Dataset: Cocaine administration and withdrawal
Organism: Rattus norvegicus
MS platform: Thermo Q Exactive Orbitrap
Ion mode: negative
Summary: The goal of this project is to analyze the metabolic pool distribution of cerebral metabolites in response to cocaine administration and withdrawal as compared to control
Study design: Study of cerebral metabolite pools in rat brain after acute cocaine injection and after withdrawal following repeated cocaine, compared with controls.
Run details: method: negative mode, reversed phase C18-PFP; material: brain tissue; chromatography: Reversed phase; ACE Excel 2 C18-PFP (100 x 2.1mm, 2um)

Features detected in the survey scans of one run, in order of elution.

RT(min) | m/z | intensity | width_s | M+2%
0.55 | 205.1 | 3.0e4 | 2 | -
0.55 | 233.0 | 2.2e4 | 2 | 19
0.55 | 298.1 | 1.4e4 | 2 | -
0.55 | 191.0 | 8.5e3 | 2 | -
0.55 | 404.2 | 5.6e3 | 4 | -
0.55 | 490.0 | 5.4e3 | 1 | -
0.56 | 579.1 | 2.1e4 | 3 | -
0.56 | 167.1 | 6.1e3 | 2 | -
0.58 | 319.0 | 3.4e4 | 3 | -
0.58 | 626.3 | 1.3e4 | 3 | -
0.58 | 560.1 | 1.2e4 | 3 | -
0.58 | 602.6 | 1.1e4 | 2 | -
0.58 | 139.0 | 8.2e3 | 2 | -
0.58 | 406.9 | 6.7e3 | 2 | -
0.58 | 209.0 | 6.3e3 | 4 | -
0.58 | 562.6 | 3.2e4 | 2 | -
0.58 | 552.7 | 2.7e4 | 2 | -
0.58 | 538.6 | 2.3e4 | 2 | -
0.58 | 282.1 | 1.9e4 | 4 | -
0.58 | 85.1 | 1.8e4 | 3 | -
0.58 | 484.7 | 1.8e4 | 2 | -
0.58 | 261.1 | 1.7e4 | 3 | -
0.58 | 586.5 | 1.2e4 | 2 | -
0.58 | 650.4 | 9.6e3 | 1 | -
0.58 | 487.0 | 7.1e3 | 2 | -
0.59 | 461.0 | 3.0e4 | 2 | -
0.59 | 514.7 | 2.4e4 | 2 | -
0.59 | 454.1 | 2.0e4 | 3 | -
0.59 | 295.0 | 1.8e4 | 2 | -
0.59 | 153.0 | 1.8e4 | 3 | -
0.59 | 416.9 | 1.7e4 | 2 | -
0.59 | 490.9 | 1.6e4 | 2 | -
0.59 | 569.8 | 1.5e4 | 2 | -
0.59 | 424.9 | 1.2e4 | 2 | -
0.59 | 549.1 | 1.1e4 | 5 | -
0.59 | 601.0 | 6.0e3 | 1 | -
0.60 | 433.9 | 2.9e4 | 2 | -
0.60 | 433.2 | 2.2e4 | 2 | -
0.60 | 703.6 | 1.6e4 | 1 | -
0.60 | 694.0 | 1.2e4 | 2 | -
0.60 | 754.9 | 8.5e3 | 2 | -
0.60 | 377.9 | 3.3e4 | 2 | -
0.60 | 714.8 | 3.1e4 | 1 | -
0.60 | 856.0 | 3.1e4 | 2 | -
0.60 | 672.8 | 3.0e4 | 1 | -
0.60 | 230.0 | 2.6e4 | 2 | -
0.60 | 593.0 | 2.4e4 | 2 | -
0.60 | 669.7 | 1.5e4 | 2 | -
0.60 | 854.5 | 1.5e4 | 1 | -
0.60 | 745.7 | 1.1e4 | 2 | -
0.60 | 734.8 | 9.6e3 | 3 | -
0.60 | 778.7 | 9.5e3 | 2 | -
0.60 | 917.8 | 8.8e3 | 2 | -
0.60 | 313.0 | 8.1e3 | 1 | -
0.60 | 919.9 | 7.0e3 | 2 | -
0.60 | 634.0 | 6.9e3 | 2 | -
0.60 | 907.0 | 5.6e3 | 2 | -
0.61 | 317.9 | 3.4e4 | 2 | -
0.61 | 113.0 | 3.0e4 | 2 | -
0.61 | 567.6 | 2.9e4 | 2 | -
0.61 | 260.1 | 2.5e4 | 4 | -
0.61 | 898.9 | 2.3e4 | 4 | -
0.61 | 941.0 | 2.2e4 | 2 | -
0.61 | 702.9 | 2.2e4 | 1 | -
0.61 | 800.9 | 1.1e4 | 2 | -
0.61 | 522.1 | 8.3e3 | 2 | -
0.62 | 653.0 | 3.9e4 | 4 | -
0.62 | 241.1 | 3.8e4 | 2 | -
0.62 | 659.0 | 3.3e4 | 2 | -
0.62 | 656.9 | 3.1e4 | 2 | -
0.62 | 849.8 | 2.9e4 | 4 | -
0.62 | 154.0 | 2.7e4 | 2 | -
0.62 | 516.0 | 2.7e4 | 6 | -
0.62 | 477.9 | 2.4e4 | 2 | -
0.62 | 836.0 | 2.4e4 | 2 | -
0.62 | 160.1 | 2.4e4 | 2 | -
0.62 | 610.8 | 2.2e4 | 4 | -
0.62 | 591.9 | 1.9e4 | 3 | -
0.62 | 190.1 | 1.7e4 | 2 | -
0.62 | 233.1 | 1.6e4 | 2 | -
0.62 | 176.0 | 1.6e4 | 2 | -
0.62 | 793.1 | 1.2e4 | 2 | -
0.62 | 561.0 | 7.7e3 | 3 | -
0.62 | 638.8 | 7.2e3 | 2 | -
0.62 | 200.1 | 7.1e3 | 2 | -
0.62 | 302.1 | 3.4e4 | 6 | -
0.62 | 483.8 | 3.1e4 | 3 | -
0.63 | 204.1 | 2.8e4 | 2 | -
0.63 | 502.1 | 1.8e4 | 3 | -
0.63 | 617.9 | 1.4e4 | 4 | -
0.63 | 206.1 | 1.3e4 | 2 | -
0.64 | 319.9 | 3.3e4 | 4 | -
0.64 | 941.8 | 2.7e4 | 4 | -
0.64 | 288.1 | 2.6e4 | 4 | -
0.64 | 782.0 | 2.6e4 | 3 | -
0.64 | 282.2 | 2.5e4 | 4 | -
0.64 | 690.0 | 2.4e4 | 2 | -
0.64 | 656.1 | 2.2e4 | 3 | -
0.64 | 518.0 | 2.1e4 | 4 | -
0.64 | 535.9 | 2.0e4 | 3 | -
0.64 | 497.9 | 1.9e4 | 1 | -
0.64 | 540.9 | 1.9e4 | 2 | -
0.64 | 262.1 | 1.7e4 | 4 | -
0.64 | 649.9 | 1.5e4 | 4 | -
0.64 | 272.1 | 3.7e4 | 2 | -
0.64 | 603.8 | 3.4e4 | 2 | -
0.64 | 451.1 | 3.3e4 | 4 | -
0.64 | 407.8 | 3.3e4 | 2 | -
0.64 | 968.6 | 3.3e4 | 4 | -
0.64 | 519.9 | 3.2e4 | 4 | -
0.64 | 524.0 | 3.1e4 | 4 | -
0.64 | 476.9 | 3.1e4 | 3 | -
0.64 | 329.9 | 3.1e4 | 2 | -
0.64 | 292.0 | 3.0e4 | 3 | -
0.64 | 488.9 | 3.0e4 | 3 | -
0.64 | 339.1 | 3.0e4 | 5 | -
0.64 | 377.1 | 3.0e4 | 4 | -
0.64 | 541.9 | 3.0e4 | 4 | -
0.64 | 843.0 | 2.8e4 | 3 | -
0.64 | 636.7 | 2.8e4 | 2 | -
0.64 | 321.0 | 2.8e4 | 5 | -
0.64 | 752.1 | 2.8e4 | 3 | -
0.64 | 988.3 | 2.8e4 | 3 | -
0.64 | 189.0 | 2.8e4 | 2 | -
0.64 | 457.7 | 2.7e4 | 3 | -
0.64 | 635.8 | 2.6e4 | 4 | -
0.64 | 710.6 | 2.6e4 | 3 | -
0.64 | 833.9 | 2.6e4 | 4 | -
0.64 | 500.9 | 2.6e4 | 3 | -
0.64 | 557.8 | 2.5e4 | 3 | -
0.64 | 832.9 | 2.5e4 | 2 | -
0.64 | 547.9 | 2.5e4 | 3 | -
0.64 | 770.7 | 2.5e4 | 5 | -
0.64 | 793.5 | 2.5e4 | 2 | -
0.64 | 767.7 | 2.5e4 | 3 | -
0.64 | 473.1 | 2.5e4 | 4 | -
0.64 | 688.0 | 2.4e4 | 3 | -
0.64 | 759.8 | 2.4e4 | 3 | -
0.64 | 570.9 | 2.3e4 | 3 | -
0.64 | 507.7 | 2.3e4 | 4 | -
0.64 | 217.1 | 2.3e4 | 5 | -
0.64 | 513.0 | 2.3e4 | 3 | -
0.64 | 479.1 | 2.3e4 | 5 | -
0.64 | 534.1 | 2.2e4 | 2 | -
0.64 | 492.0 | 2.2e4 | 4 | -
0.64 | 520.9 | 2.2e4 | 2 | -
0.64 | 543.8 | 2.2e4 | 6 | -
0.64 | 765.9 | 2.2e4 | 4 | -
0.64 | 489.9 | 2.1e4 | 3 | -
0.64 | 545.8 | 2.0e4 | 2 | -
0.64 | 362.9 | 2.0e4 | 3 | -
0.64 | 863.5 | 2.0e4 | 3 | -
0.64 | 458.9 | 2.0e4 | 3 | -
0.64 | 573.0 | 2.0e4 | 4 | -
0.64 | 559.9 | 1.9e4 | 3 | -
0.64 | 892.8 | 1.9e4 | 5 | -
0.64 | 788.8 | 1.9e4 | 3 | -
0.64 | 674.8 | 1.8e4 | 3 | -
0.64 | 639.0 | 1.8e4 | 3 | -
0.64 | 857.7 | 1.8e4 | 5 | -
0.64 | 744.6 | 1.8e4 | 3 | -
0.64 | 954.5 | 1.7e4 | 2 | -
0.64 | 714.9 | 1.7e4 | 2 | -
0.64 | 741.8 | 1.7e4 | 6 | -
0.64 | 697.0 | 1.6e4 | 4 | -
0.64 | 532.0 | 1.5e4 | 3 | -
0.64 | 924.4 | 1.4e4 | 3 | -
0.65 | 911.7 | 3.5e4 | 2 | -
0.65 | 980.9 | 3.5e4 | 2 | -
0.65 | 432.9 | 3.2e4 | 3 | -
0.65 | 429.7 | 3.2e4 | 2 | -
0.65 | 886.8 | 3.1e4 | 4 | -
0.65 | 686.7 | 3.1e4 | 2 | -
0.65 | 673.0 | 3.0e4 | 2 | -
0.65 | 808.8 | 3.0e4 | 3 | -
0.65 | 564.9 | 2.9e4 | 4 | -
0.65 | 609.2 | 2.9e4 | 3 | -
0.65 | 458.0 | 2.8e4 | 3 | -
0.65 | 516.8 | 2.7e4 | 3 | -
0.65 | 999.4 | 2.7e4 | 2 | -
0.65 | 414.8 | 2.7e4 | 2 | -
0.65 | 949.8 | 2.6e4 | 3 | -
0.65 | 451.9 | 2.6e4 | 2 | -
0.65 | 839.0 | 2.6e4 | 4 | -
0.65 | 717.8 | 2.6e4 | 3 | -
0.65 | 748.9 | 2.6e4 | 4 | -
0.65 | 614.0 | 2.6e4 | 5 | -
0.65 | 646.0 | 2.6e4 | 3 | -
0.65 | 255.2 | 2.5e4 | 4 | -
0.65 | 456.0 | 2.5e4 | 5 | -
0.65 | 976.5 | 2.5e4 | 2 | -
0.65 | 864.5 | 2.5e4 | 3 | -
0.65 | 591.0 | 2.5e4 | 5 | -
0.65 | 819.0 | 2.4e4 | 3 | -
0.65 | 992.0 | 2.4e4 | 3 | -
0.65 | 757.8 | 2.4e4 | 5 | -
0.65 | 701.0 | 2.4e4 | 4 | -
0.65 | 510.9 | 2.4e4 | 2 | -
0.65 | 563.9 | 2.4e4 | 4 | -
0.65 | 529.9 | 2.4e4 | 4 | -
